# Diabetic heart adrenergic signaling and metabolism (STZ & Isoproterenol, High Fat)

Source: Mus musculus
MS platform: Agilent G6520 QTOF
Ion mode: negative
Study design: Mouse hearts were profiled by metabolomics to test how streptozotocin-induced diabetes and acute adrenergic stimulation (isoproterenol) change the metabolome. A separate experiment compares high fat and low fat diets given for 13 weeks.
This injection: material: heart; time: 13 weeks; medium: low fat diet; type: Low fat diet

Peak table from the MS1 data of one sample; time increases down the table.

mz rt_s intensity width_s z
900.550 1691 8.3e2 35 -
465.293 1692 1.2e3 22 1
780.481 1692 8.1e2 37 -
286.906 1693 1.6e3 40 -
369.233 1693 1.2e3 23 -
819.546 1693 1.1e3 38 -
325.024 1693 1.1e3 23 -
553.185 1694 1.1e3 24 -
802.539 1694 9.0e2 7 -
430.963 1694 8.9e2 23 -
821.541 1694 8.9e2 23 -
589.159 1695 1.9e3 26 1
766.522 1696 1.7e3 164 -
134.891 1696 1.3e3 198 -
247.037 1696 9.0e2 21 -
157.119 1696 8.9e2 3 -
787.189 1696 8.3e2 27 -
336.891 1697 1.6e3 59 -
174.951 1697 9.6e2 28 -
681.143 1700 1.8e3 39 1
327.224 1700 8.5e2 15 -
116.925 1700 8.5e2 14 -
775.521 1702 1.5e3 154 -
679.144 1702 1.4e3 47 1
430.967 1703 9.4e2 42 -
293.173 1703 9.1e2 75 -
1121.996 1703 8.0e2 150 -
602.224 1704 1.3e3 15 -
767.527 1704 8.7e2 53 -
991.933 1704 8.1e2 57 -
680.144 1705 9.5e2 23 -
463.134 1705 8.8e2 24 -
275.100 1705 8.4e2 47 -
743.527 1706 1.9e3 142 -
890.551 1706 1.7e3 28 -
445.219 1707 9.0e2 15 -
789.979 1708 9.3e2 48 -
819.535 1709 1.8e3 18 -
777.523 1709 9.1e2 17 -
430.962 1710 8.0e2 21 -
